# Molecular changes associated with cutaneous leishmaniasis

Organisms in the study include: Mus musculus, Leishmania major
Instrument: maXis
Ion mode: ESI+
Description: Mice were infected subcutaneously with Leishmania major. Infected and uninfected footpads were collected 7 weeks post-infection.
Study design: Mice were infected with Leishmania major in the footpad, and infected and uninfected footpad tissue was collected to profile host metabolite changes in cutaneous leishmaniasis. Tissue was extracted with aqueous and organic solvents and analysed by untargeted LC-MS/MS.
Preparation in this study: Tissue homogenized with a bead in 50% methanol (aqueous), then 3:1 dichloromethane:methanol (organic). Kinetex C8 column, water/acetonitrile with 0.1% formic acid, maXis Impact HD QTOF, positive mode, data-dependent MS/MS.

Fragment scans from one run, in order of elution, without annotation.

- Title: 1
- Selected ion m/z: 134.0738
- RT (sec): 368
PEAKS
123.966 <100.0>
134.076 <55.9>
79.056 <41.1>
105.050 <15.9>
128.980 <11.7>
121.970 <10.6>
109.008 <9.8>
103.943 <9.2>
110.961 <8.1>
106.068 <7.5>
74.940 <5.9>
124.039 <3.9>

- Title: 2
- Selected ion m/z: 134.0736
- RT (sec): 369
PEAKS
123.967 <100.0>
134.074 <88.3>
100.951 <29.3>
105.048 <29.3>
78.036 <10.8>
79.057 <9.1>
122.974 <8.5>
102.946 <7.1>
80.056 <6.0>
106.033 <4.3>

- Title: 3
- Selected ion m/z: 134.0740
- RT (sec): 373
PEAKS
134.074 <100.0>
123.966 <96.6>
105.047 <19.3>
122.971 <15.5>
100.952 <15.1>
79.061 <11.1>
109.943 <7.8>
80.061 <7.6>
105.956 <6.3>
106.067 <5.9>
74.940 <5.5>
128.971 <5.5>
78.036 <5.2>
91.044 <4.8>
119.068 <4.6>

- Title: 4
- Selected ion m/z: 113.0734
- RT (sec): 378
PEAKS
98.011 <100.0>
83.063 <20.9>
94.947 <13.9>
107.011 <5.5>

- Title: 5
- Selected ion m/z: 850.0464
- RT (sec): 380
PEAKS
807.998 <100.0>
184.076 <20.8>
675.974 <19.5>
809.000 <15.6>
91.056 <13.9>
341.309 <12.2>
850.042 <12.0>
212.921 <11.0>
317.941 <9.3>
523.959 <8.5>
145.106 <7.4>
245.938 <7.3>
254.977 <7.1>
247.012 <7.0>
319.936 <7.0>
543.947 <7.0>
247.934 <6.3>
81.072 <6.2>
159.126 <6.2>
315.938 <6.1>
185.946 <6.0>
655.962 <6.0>

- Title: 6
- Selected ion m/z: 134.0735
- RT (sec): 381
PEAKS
123.966 <100.0>
134.073 <81.9>
79.056 <20.9>
121.968 <14.7>
100.952 <13.1>
95.051 <9.6>
106.072 <9.4>
92.934 <8.3>
77.040 <6.0>
115.071 <6.0>
92.948 <5.6>
120.944 <5.3>
100.936 <5.0>
128.922 <3.1>
124.000 <2.6>

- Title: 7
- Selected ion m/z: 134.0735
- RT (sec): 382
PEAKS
123.967 <100.0>
134.072 <61.8>
100.951 <29.3>
79.057 <27.7>
95.053 <16.7>
105.043 <12.0>
106.067 <9.4>
100.993 <8.0>
110.954 <7.6>
105.061 <7.1>
132.092 <6.9>
81.056 <6.7>
109.013 <5.8>
118.954 <5.8>
92.904 <5.6>
106.045 <5.6>
92.947 <5.3>
105.957 <4.3>
122.972 <4.3>
82.940 <3.4>
123.033 <2.4>

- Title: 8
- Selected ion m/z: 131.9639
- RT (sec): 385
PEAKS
121.968 <100.0>
106.017 <21.3>
86.100 <11.9>
98.954 <6.9>
107.012 <4.0>
121.919 <3.8>
131.963 <3.7>
108.946 <3.3>
123.968 <3.1>
108.011 <3.0>
92.055 <2.8>
98.010 <2.8>
79.057 <2.6>
117.962 <2.5>
107.952 <2.3>
97.013 <2.1>
117.949 <2.1>

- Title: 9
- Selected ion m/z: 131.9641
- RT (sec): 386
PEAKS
121.969 <100.0>
98.951 <12.8>
86.097 <10.1>
108.946 <4.8>
103.960 <4.4>
123.968 <3.6>
122.969 <3.4>
131.963 <3.4>
100.954 <2.9>
119.960 <2.3>

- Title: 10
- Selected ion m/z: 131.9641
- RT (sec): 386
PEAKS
121.968 <100.0>
86.100 <16.1>
98.952 <13.8>
131.962 <8.1>
106.014 <5.9>
124.970 <4.3>
108.960 <3.8>
123.966 <3.8>
117.963 <3.3>
80.942 <2.9>

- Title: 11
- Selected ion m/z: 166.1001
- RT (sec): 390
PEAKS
124.089 <100.0>
166.100 <18.6>
83.063 <16.4>
84.049 <11.4>
107.062 <7.9>
125.071 <3.8>
126.072 <2.7>
119.094 <2.6>
123.096 <2.4>
108.059 <2.3>
81.075 <2.3>
136.086 <2.3>
137.114 <2.2>

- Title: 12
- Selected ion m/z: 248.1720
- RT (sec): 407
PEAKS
124.089 <100.0>
165.113 <17.9>
83.065 <11.7>
189.115 <7.5>
170.108 <6.0>
148.086 <5.5>
147.092 <4.7>
184.132 <4.1>
107.066 <3.9>
149.093 <3.9>
167.102 <3.1>

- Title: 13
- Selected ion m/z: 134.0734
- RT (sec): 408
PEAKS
123.966 <100.0>
134.074 <72.0>
100.950 <25.7>
95.053 <25.5>
79.057 <13.1>
105.044 <7.2>
107.069 <6.0>
91.046 <5.5>
87.097 <5.2>
92.951 <4.4>
122.968 <4.4>
119.035 <2.2>

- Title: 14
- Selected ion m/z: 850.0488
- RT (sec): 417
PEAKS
807.999 <100.0>
299.063 <80.6>
91.060 <73.9>
225.042 <47.6>
285.010 <43.8>
300.060 <29.8>
355.071 <29.6>
167.055 <27.8>
809.011 <22.7>
223.065 <20.7>
356.072 <17.0>
268.977 <16.8>
93.056 <16.5>
655.981 <16.0>
371.101 <14.9>
675.971 <13.9>
357.079 <13.1>
109.070 <11.8>
283.024 <11.5>
359.030 <11.3>
228.033 <10.7>
850.054 <10.4>

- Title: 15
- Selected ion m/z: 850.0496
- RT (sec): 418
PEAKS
807.999 <100.0>
91.059 <41.1>
167.056 <31.6>
299.060 <31.6>
225.044 <31.3>
359.032 <21.1>
809.004 <19.4>
286.013 <17.0>
245.941 <16.4>
223.063 <16.1>
563.958 <15.2>
95.011 <14.7>
95.086 <13.4>
303.027 <12.0>
583.966 <11.9>
319.933 <10.5>
360.030 <10.2>
301.054 <9.6>
787.997 <9.3>
239.093 <9.2>
429.093 <8.9>
285.002 <8.6>

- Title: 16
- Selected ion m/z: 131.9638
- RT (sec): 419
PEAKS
121.968 <100.0>
80.943 <17.2>
106.017 <12.8>
131.968 <10.7>
86.100 <8.9>
100.950 <6.4>
95.051 <4.0>
103.958 <3.7>
123.966 <3.1>
122.970 <3.0>
116.974 <2.7>

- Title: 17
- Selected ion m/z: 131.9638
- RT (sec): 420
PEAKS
121.968 <100.0>
80.942 <14.7>
131.967 <11.6>
86.099 <9.9>
97.010 <5.5>
100.954 <5.4>
98.950 <5.1>
115.964 <4.5>
123.974 <3.4>
82.938 <3.3>

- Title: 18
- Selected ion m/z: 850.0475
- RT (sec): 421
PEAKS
807.998 <100.0>
355.070 <18.3>
285.008 <17.3>
225.042 <17.2>
809.000 <14.8>
91.059 <14.7>
359.028 <11.4>
299.060 <11.2>
850.043 <11.1>
431.938 <9.9>
167.056 <9.8>
243.942 <9.7>
543.948 <9.5>
245.937 <8.6>
223.066 <8.4>
266.926 <8.4>
250.918 <7.2>
360.027 <7.2>
563.967 <7.1>
226.046 <7.0>
184.071 <6.8>
254.967 <6.6>

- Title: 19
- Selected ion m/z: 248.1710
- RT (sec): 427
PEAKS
124.089 <100.0>
148.089 <24.4>
125.094 <12.9>
107.063 <9.7>
165.111 <7.8>
95.067 <5.0>
149.080 <3.6>
83.062 <3.3>
109.068 <3.0>
120.085 <2.6>
135.107 <2.6>

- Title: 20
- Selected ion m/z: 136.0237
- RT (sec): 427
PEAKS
136.023 <100.0>
109.012 <18.7>
124.970 <14.3>
80.060 <13.7>
130.969 <13.0>
121.057 <11.3>
134.074 <10.7>
95.954 <5.7>

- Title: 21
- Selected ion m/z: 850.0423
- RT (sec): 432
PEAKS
808.004 <100.0>
675.978 <28.9>
809.003 <23.8>
543.968 <22.0>
245.932 <14.5>
149.047 <11.5>
299.933 <11.5>
655.976 <9.4>
359.023 <9.3>
184.075 <9.1>
282.960 <8.5>
283.035 <8.5>
516.557 <8.1>
137.994 <7.5>
339.914 <7.2>
243.939 <7.0>
225.040 <6.9>
95.085 <6.7>
675.723 <6.7>
307.982 <6.4>
360.033 <6.4>
86.099 <6.2>

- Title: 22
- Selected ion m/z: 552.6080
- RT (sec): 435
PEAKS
550.632 <100.0>
282.318 <85.2>
254.291 <40.7>
283.322 <30.6>
552.612 <28.7>
520.580 <27.7>
298.358 <21.7>
299.356 <16.3>
83.088 <13.2>
464.524 <11.1>
296.304 <10.6>
353.407 <7.5>
506.575 <7.5>
324.349 <7.3>
550.682 <7.3>
226.252 <6.8>
436.492 <6.8>
83.064 <6.6>
297.339 <6.4>
328.809 <6.4>
95.088 <6.3>
284.132 <6.3>

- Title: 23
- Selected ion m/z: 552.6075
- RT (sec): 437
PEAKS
550.631 <100.0>
254.288 <41.3>
282.318 <33.5>
283.321 <27.9>
552.608 <24.5>
298.352 <14.8>
268.305 <14.0>
520.587 <13.8>
464.526 <10.8>
299.351 <10.7>
269.307 <10.1>
214.896 <7.5>
352.394 <7.0>
240.274 <6.7>
433.251 <6.4>
123.122 <6.3>
141.127 <6.3>
226.263 <6.3>
521.596 <6.0>
282.280 <5.9>
135.991 <5.5>
246.933 <5.1>

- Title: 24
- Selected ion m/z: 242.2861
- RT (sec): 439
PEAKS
242.286 <100.0>
113.021 <19.1>
85.108 <16.4>
97.086 <14.8>
125.107 <14.1>
93.073 <12.4>
161.093 <10.7>
205.017 <10.7>
154.068 <10.4>
145.040 <9.7>
182.085 <9.7>
148.978 <8.7>
168.180 <8.4>
114.018 <7.7>
215.133 <7.4>

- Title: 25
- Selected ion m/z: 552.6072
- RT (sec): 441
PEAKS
550.630 <100.0>
282.318 <94.8>
298.345 <29.7>
552.610 <24.8>
254.287 <24.3>
283.322 <20.3>
299.351 <14.6>
520.587 <12.6>
521.591 <10.6>
85.102 <10.4>
282.278 <8.6>
150.051 <8.4>
465.528 <8.2>
496.544 <7.9>
227.031 <7.6>
240.258 <7.6>
548.183 <7.4>
91.054 <7.0>
268.297 <7.0>
408.478 <6.4>
296.326 <6.2>
550.531 <6.2>

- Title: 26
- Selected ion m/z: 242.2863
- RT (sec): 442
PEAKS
242.287 <100.0>
129.053 <49.9>
113.018 <24.1>
226.187 <11.4>
154.075 <10.2>
93.039 <9.5>
108.051 <9.5>
109.953 <9.5>
123.058 <9.5>
228.163 <9.0>
212.927 <8.3>
126.069 <7.5>
174.137 <7.5>
114.107 <7.3>
192.011 <7.3>
193.009 <7.3>
130.053 <6.8>
145.042 <6.8>
140.087 <6.3>
121.971 <2.9>

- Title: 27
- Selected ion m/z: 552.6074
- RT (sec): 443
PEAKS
550.630 <100.0>
282.318 <51.2>
254.288 <19.7>
298.349 <11.7>
310.348 <9.2>
85.102 <8.6>
283.321 <7.7>
282.286 <7.2>
492.549 <6.7>
520.582 <6.6>
299.353 <6.0>
465.523 <5.4>
243.292 <4.9>
106.064 <4.6>
151.078 <4.4>
91.060 <4.3>
95.091 <4.3>
108.927 <4.3>
198.218 <4.3>
482.528 <4.1>
185.026 <3.9>
275.196 <3.9>

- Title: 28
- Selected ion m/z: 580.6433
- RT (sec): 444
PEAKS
282.319 <100.0>
254.287 <74.5>
492.551 <69.7>
493.557 <45.8>
255.289 <23.5>
580.635 <23.5>
510.563 <22.0>
338.383 <16.2>
147.844 <15.0>
313.187 <12.7>
187.116 <12.5>
221.097 <12.5>
85.108 <11.7>
240.281 <11.5>
283.320 <11.5>
97.105 <11.2>
298.348 <9.7>
505.320 <8.8>
83.086 <8.5>
341.363 <8.0>
351.146 <8.0>
420.383 <8.0>

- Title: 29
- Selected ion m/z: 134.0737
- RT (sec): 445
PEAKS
134.074 <100.0>
123.965 <97.9>
79.057 <64.9>
100.950 <48.1>
105.047 <29.2>
106.067 <23.9>
82.939 <11.6>
95.050 <9.0>
74.938 <8.0>
77.042 <8.0>
92.046 <7.3>
121.968 <6.3>
89.041 <5.5>
122.973 <5.2>
106.952 <4.2>
91.042 <3.6>
126.005 <3.4>

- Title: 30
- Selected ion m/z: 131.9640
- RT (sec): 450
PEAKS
121.968 <100.0>
80.942 <11.7>
131.962 <11.7>
98.954 <10.8>
86.098 <7.3>
123.969 <6.9>
106.019 <4.8>
107.014 <3.3>
90.939 <2.6>
103.959 <2.6>
117.963 <2.6>
100.963 <2.4>

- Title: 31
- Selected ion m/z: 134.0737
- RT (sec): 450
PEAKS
123.966 <100.0>
134.074 <44.8>
79.057 <33.4>
100.950 <15.7>
106.067 <11.6>
105.045 <7.8>
82.940 <7.6>
117.130 <6.3>
80.062 <4.4>
100.881 <4.2>
121.967 <3.8>
125.966 <3.8>
95.047 <3.6>
124.076 <3.6>
109.013 <2.9>
128.980 <2.9>

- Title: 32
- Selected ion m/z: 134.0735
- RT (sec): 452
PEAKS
123.967 <100.0>
134.073 <36.3>
79.057 <28.6>
95.052 <19.3>
105.051 <16.3>
100.950 <5.8>
106.069 <4.3>
86.957 <3.8>
122.973 <3.6>
82.938 <2.2>

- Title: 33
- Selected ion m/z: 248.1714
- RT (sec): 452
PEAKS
124.090 <100.0>
83.064 <27.6>
148.090 <26.9>
125.093 <14.3>
165.115 <12.4>
107.068 <11.0>
107.045 <7.1>
146.092 <7.1>
189.120 <7.1>
78.045 <6.8>
131.089 <6.8>
166.114 <6.4>
144.080 <5.3>
124.125 <3.5>

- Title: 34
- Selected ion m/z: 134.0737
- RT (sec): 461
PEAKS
123.966 <100.0>
134.072 <29.5>
79.057 <21.2>
92.950 <7.6>
122.970 <7.5>
95.052 <7.1>
82.940 <6.0>
106.049 <5.9>
105.049 <5.3>
100.951 <5.0>
96.045 <4.4>
80.055 <3.8>
108.015 <3.3>
121.964 <3.2>
87.101 <3.0>
107.072 <2.8>

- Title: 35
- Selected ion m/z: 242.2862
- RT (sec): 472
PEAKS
242.286 <100.0>
129.056 <34.7>
100.114 <22.7>
148.982 <19.4>
118.076 <17.1>
140.073 <17.1>
226.095 <16.7>
195.093 <16.2>
111.044 <15.7>
145.043 <15.7>
130.050 <15.3>
224.165 <15.3>
113.005 <13.9>
160.083 <8.8>
131.024 <5.6>

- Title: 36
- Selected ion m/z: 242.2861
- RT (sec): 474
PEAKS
242.287 <100.0>
147.067 <17.6>
148.103 <16.9>
191.113 <16.1>
200.095 <16.1>
95.065 <13.0>
95.016 <12.6>
100.048 <12.3>
86.110 <10.7>
209.142 <10.3>
225.110 <10.0>
160.946 <9.6>
193.964 <7.7>
121.967 <7.3>
91.052 <6.1>
129.048 <5.7>
160.090 <5.4>
162.993 <5.4>

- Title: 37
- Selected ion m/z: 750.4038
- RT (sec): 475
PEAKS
709.380 <100.0>
710.386 <35.4>
711.382 <34.3>
693.349 <26.3>
331.150 <20.2>
147.120 <17.4>
695.359 <16.4>
471.149 <13.8>
712.377 <13.3>
271.076 <12.8>
694.353 <12.5>
487.182 <10.6>
219.095 <9.7>
269.094 <8.8>
505.196 <7.8>
173.136 <7.3>
489.171 <7.2>
387.206 <7.1>
333.072 <6.6>
677.334 <6.4>
473.152 <5.7>
255.046 <5.4>

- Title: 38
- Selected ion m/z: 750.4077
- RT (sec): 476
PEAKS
709.383 <100.0>
710.385 <44.5>
711.383 <42.6>
147.118 <22.4>
693.344 <20.5>
331.148 <20.4>
471.148 <15.2>
387.208 <15.1>
694.353 <14.4>
333.071 <14.0>
712.382 <12.7>
317.038 <11.7>
653.328 <10.1>
489.162 <9.8>
695.352 <9.6>
271.075 <8.2>
335.070 <7.4>
472.156 <7.4>
631.423 <7.3>
713.387 <7.1>
219.099 <6.6>
431.123 <6.2>

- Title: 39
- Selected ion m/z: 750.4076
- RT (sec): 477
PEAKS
709.381 <100.0>
710.386 <46.3>
693.352 <39.1>
711.377 <38.6>
712.385 <16.6>
219.093 <13.0>
695.353 <12.6>
317.042 <10.1>
471.154 <8.9>
331.149 <8.8>
271.075 <8.3>
147.121 <7.2>
333.069 <6.4>
505.203 <5.6>
237.106 <5.5>
387.207 <5.5>
487.179 <5.3>
191.142 <5.2>
694.350 <5.1>
521.223 <4.4>
656.333 <4.0>
335.068 <3.7>

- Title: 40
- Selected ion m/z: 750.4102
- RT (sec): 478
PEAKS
709.384 <100.0>
710.384 <46.0>
711.376 <43.4>
693.348 <33.1>
331.144 <26.5>
471.152 <21.8>
147.119 <18.0>
712.385 <17.5>
219.093 <17.2>
487.178 <15.9>
695.345 <14.3>
269.101 <12.9>
317.039 <12.3>
694.346 <11.3>
677.321 <11.1>
473.163 <9.9>
333.072 <8.5>
488.194 <8.3>
489.177 <8.1>
335.061 <7.4>
653.320 <7.2>
237.103 <6.7>

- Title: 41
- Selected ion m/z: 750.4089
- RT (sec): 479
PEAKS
709.381 <100.0>
710.385 <39.7>
711.380 <31.9>
693.352 <29.2>
333.070 <18.8>
331.144 <15.2>
219.095 <14.5>
695.349 <13.0>
147.119 <10.9>
317.037 <10.5>
694.351 <10.1>
712.385 <9.4>
471.151 <9.1>
489.179 <8.9>
472.160 <7.4>
487.191 <7.0>
299.023 <6.6>
431.124 <6.5>
631.433 <6.4>
409.232 <6.3>
387.208 <5.8>
191.145 <5.6>

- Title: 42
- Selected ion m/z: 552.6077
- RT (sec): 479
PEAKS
254.286 <100.0>
550.633 <89.4>
282.318 <65.5>
552.607 <32.5>
464.521 <31.1>
283.322 <30.1>
91.061 <18.6>
465.526 <18.6>
255.291 <17.6>
520.576 <16.9>
298.350 <15.9>
299.058 <12.5>
268.300 <11.8>
226.259 <10.6>
109.106 <10.1>
270.317 <9.4>
83.090 <8.9>
366.416 <8.7>
549.852 <8.7>
246.222 <8.4>
283.275 <8.2>
436.480 <8.2>

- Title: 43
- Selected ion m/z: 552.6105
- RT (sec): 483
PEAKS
550.633 <100.0>
254.290 <93.8>
282.318 <71.7>
464.518 <49.5>
226.258 <29.4>
552.607 <29.2>
255.285 <27.8>
85.103 <23.5>
324.359 <21.1>
283.311 <20.3>
298.344 <19.3>
338.375 <19.0>
520.592 <19.0>
299.069 <16.8>
156.169 <15.2>
227.035 <15.0>
482.536 <15.0>
268.317 <12.8>
465.519 <11.8>
120.083 <11.0>
296.322 <10.7>
131.036 <10.4>

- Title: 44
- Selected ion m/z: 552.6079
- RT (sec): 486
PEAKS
550.630 <100.0>
282.317 <96.2>
464.522 <55.0>
254.286 <49.3>
552.611 <34.2>
520.584 <25.5>
283.323 <17.8>
298.352 <17.8>
465.517 <17.6>
549.356 <17.0>
226.255 <14.9>
521.579 <12.5>
227.238 <11.3>
493.543 <10.8>
89.063 <10.6>
269.303 <10.6>
464.474 <10.0>
506.595 <9.6>
492.551 <9.3>
85.106 <8.9>
268.294 <8.5>
310.359 <8.5>

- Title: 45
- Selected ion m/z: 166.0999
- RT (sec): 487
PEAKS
124.089 <100.0>
83.064 <19.2>
166.099 <14.7>
84.049 <6.8>
148.089 <4.7>
79.935 <3.7>
106.905 <3.1>
149.075 <2.7>
123.902 <2.4>
125.092 <2.4>

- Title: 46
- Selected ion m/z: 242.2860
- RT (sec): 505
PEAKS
242.286 <100.0>
148.980 <35.8>
77.008 <16.5>
185.088 <13.5>
228.189 <13.2>
125.071 <11.9>
162.099 <11.6>
129.057 <11.3>
228.129 <10.0>
147.094 <9.7>
108.085 <9.4>
95.021 <9.0>
154.069 <8.7>
151.042 <8.4>
199.004 <8.4>
156.083 <8.1>
138.988 <5.5>
192.999 <4.8>
196.832 <4.5>

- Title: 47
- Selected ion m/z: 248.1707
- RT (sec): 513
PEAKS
124.089 <100.0>
148.091 <24.8>
107.062 <18.6>
125.093 <9.0>
206.146 <8.1>
83.064 <7.7>
165.119 <7.7>
149.077 <5.5>
202.146 <5.4>
106.069 <4.1>
205.143 <3.0>
205.002 <2.8>
217.063 <2.7>
190.097 <2.5>
220.122 <2.3>

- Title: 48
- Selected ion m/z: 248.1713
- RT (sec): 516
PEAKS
124.089 <100.0>
148.089 <15.6>
83.062 <13.4>
165.116 <9.0>
107.063 <8.1>
125.076 <3.7>
94.071 <3.1>
125.091 <3.1>
151.089 <2.8>
125.107 <2.6>
142.052 <2.6>
186.154 <2.5>
177.111 <2.2>

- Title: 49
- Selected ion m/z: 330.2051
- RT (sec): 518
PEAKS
124.089 <100.0>
148.089 <80.5>
165.117 <69.9>
207.128 <28.1>
166.123 <20.7>
149.089 <19.5>
83.063 <17.1>
91.058 <15.0>
208.135 <15.0>
230.118 <15.0>
271.170 <15.0>
121.103 <13.8>
176.129 <13.4>
133.097 <13.0>
125.089 <12.2>
312.156 <11.8>
107.064 <11.4>
233.037 <11.4>
166.099 <11.0>
328.214 <10.6>
116.060 <10.2>
220.114 <9.8>

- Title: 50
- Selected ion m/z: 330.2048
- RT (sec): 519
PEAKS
124.089 <100.0>
148.088 <52.6>
165.120 <38.0>
207.126 <32.0>
125.096 <23.1>
83.063 <22.3>
230.142 <17.4>
91.055 <16.9>
310.319 <14.9>
166.099 <12.7>
228.025 <12.7>
189.115 <11.9>
133.080 <10.2>
147.128 <9.9>
137.107 <9.7>
182.101 <9.2>
148.041 <8.9>
150.068 <8.9>
188.141 <8.9>
312.330 <8.7>
265.037 <8.4>
122.073 <8.2>

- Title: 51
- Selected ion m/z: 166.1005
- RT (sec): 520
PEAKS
124.089 <100.0>
83.063 <27.1>
166.099 <13.6>
125.091 <12.1>
148.084 <6.2>
108.079 <3.8>
121.095 <3.3>
107.063 <3.0>
84.051 <2.9>
80.034 <2.6>
131.016 <2.3>
93.071 <2.2>

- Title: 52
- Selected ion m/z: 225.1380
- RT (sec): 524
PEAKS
132.960 <100.0>
125.074 <76.1>
155.977 <71.3>
84.048 <54.8>
124.095 <42.6>
133.962 <39.1>
137.966 <29.1>
102.955 <27.4>
107.064 <24.4>
116.975 <23.0>
128.959 <18.7>
138.964 <18.7>
94.043 <18.3>
177.956 <18.3>
116.957 <16.1>
130.945 <16.1>
165.056 <16.1>
151.977 <15.6>
169.093 <15.2>
120.962 <14.3>
141.959 <14.3>
223.221 <14.3>

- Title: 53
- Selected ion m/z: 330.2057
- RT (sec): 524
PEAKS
124.090 <100.0>
165.117 <89.6>
148.088 <88.0>
83.063 <81.4>
207.126 <39.7>
166.099 <19.6>
107.063 <19.3>
230.142 <14.3>
125.093 <12.2>
84.046 <11.8>
149.089 <11.0>
84.067 <9.8>
208.128 <9.2>
80.053 <8.0>
231.120 <8.0>
123.086 <5.9>
108.046 <5.3>
166.119 <5.0>
190.100 <4.8>
189.107 <4.6>
86.039 <4.4>
104.056 <3.9>

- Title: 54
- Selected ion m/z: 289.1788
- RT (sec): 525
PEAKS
124.089 <100.0>
148.089 <50.2>
165.118 <41.3>
166.098 <39.8>
107.063 <28.1>
231.130 <22.1>
219.178 <15.1>
289.181 <15.1>
84.066 <14.0>
125.095 <13.6>
149.092 <12.9>
172.087 <12.9>
191.132 <12.2>
83.060 <11.4>
122.034 <10.7>
120.065 <9.2>
183.003 <7.4>
262.165 <7.4>
84.049 <6.3>
148.148 <5.5>

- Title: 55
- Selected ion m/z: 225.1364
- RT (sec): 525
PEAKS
132.961 <100.0>
125.076 <42.3>
155.979 <32.2>
84.048 <31.2>
177.960 <29.1>
114.948 <26.3>
133.963 <24.2>
124.088 <19.3>
118.945 <17.8>
200.975 <16.5>
116.953 <12.4>
137.964 <11.1>
167.981 <11.1>
225.139 <10.8>
144.988 <10.3>
97.947 <9.3>
102.942 <9.3>
121.968 <9.3>
156.971 <9.0>
111.095 <8.8>
107.066 <8.5>
117.980 <8.5>

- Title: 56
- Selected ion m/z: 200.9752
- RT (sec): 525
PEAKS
132.959 <100.0>
155.978 <28.3>
177.954 <28.0>
114.951 <23.7>
100.935 <12.0>
159.948 <12.0>
178.957 <11.7>
141.938 <11.1>
178.991 <11.1>
117.959 <10.8>
127.980 <10.8>
131.951 <10.8>
156.988 <10.8>
140.952 <10.2>
160.950 <10.2>
121.975 <9.8>
143.080 <9.8>
108.961 <9.2>
108.046 <8.6>
150.978 <8.6>
103.954 <8.0>
138.965 <8.0>

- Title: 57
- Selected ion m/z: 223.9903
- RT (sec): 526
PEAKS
132.961 <100.0>
155.977 <42.3>
114.951 <33.3>
125.074 <28.1>
177.959 <27.4>
137.967 <25.9>
167.975 <18.1>
124.093 <17.5>
85.950 <14.8>
148.959 <13.2>
141.958 <12.9>
96.943 <12.5>
83.933 <9.8>
200.975 <9.6>
156.985 <9.3>
103.957 <9.1>
138.970 <8.4>
142.958 <8.0>
133.960 <7.9>
128.932 <6.9>
140.980 <6.6>
176.999 <6.6>

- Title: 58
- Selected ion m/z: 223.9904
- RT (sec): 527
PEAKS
132.960 <100.0>
155.978 <36.0>
114.950 <32.8>
200.976 <25.7>
177.959 <24.7>
133.965 <16.1>
103.959 <13.7>
137.967 <10.4>
119.051 <9.7>
102.952 <9.2>
85.949 <8.6>
121.970 <8.4>
125.072 <7.5>
83.934 <6.5>
178.963 <6.2>
144.987 <6.1>
159.949 <6.1>
156.997 <6.0>
141.962 <5.9>
142.973 <5.7>
120.965 <5.5>
141.924 <5.2>

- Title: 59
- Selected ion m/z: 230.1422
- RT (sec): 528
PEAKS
230.141 <100.0>
172.090 <22.8>
148.091 <20.4>
142.955 <16.9>
190.117 <16.2>
132.960 <14.6>
149.109 <12.0>
132.996 <9.9>
221.896 <9.4>
163.971 <8.5>
107.062 <7.7>
112.050 <7.7>
188.978 <7.7>
205.988 <7.7>
124.088 <7.3>
150.972 <6.8>
189.122 <6.8>
81.051 <6.6>
84.058 <6.6>
97.080 <6.6>
114.950 <6.6>
134.983 <6.6>

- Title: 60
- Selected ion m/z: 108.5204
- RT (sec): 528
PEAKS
106.018 <100.0>
97.013 <93.8>
92.949 <25.0>
102.956 <20.5>
98.009 <14.0>
92.054 <10.1>
104.960 <10.1>
87.059 <8.9>
76.936 <8.0>
74.939 <5.1>

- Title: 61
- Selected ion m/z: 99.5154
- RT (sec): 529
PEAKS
97.013 <100.0>
98.009 <37.6>
88.008 <17.7>
95.008 <11.7>
92.949 <10.8>
86.943 <7.6>

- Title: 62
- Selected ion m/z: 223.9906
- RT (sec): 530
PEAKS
132.961 <100.0>
116.974 <87.5>
155.978 <53.2>
117.985 <26.2>
124.090 <22.9>
135.993 <19.5>
167.973 <16.5>
177.955 <14.0>
96.942 <13.8>
145.995 <13.3>
159.950 <13.1>
156.983 <12.9>
200.977 <12.5>
84.047 <12.2>
134.956 <11.8>
169.946 <11.7>
125.073 <10.0>
184.985 <9.7>
114.956 <8.2>
126.979 <8.2>
174.995 <8.2>
133.961 <8.1>

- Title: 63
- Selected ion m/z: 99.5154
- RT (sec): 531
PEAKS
97.013 <100.0>
96.013 <29.2>
88.006 <24.4>
74.942 <17.3>
98.010 <13.4>
92.949 <10.6>
90.951 <9.5>
93.960 <3.9>
96.909 <3.8>
76.938 <3.8>
94.946 <3.7>
87.063 <3.1>
89.010 <2.7>
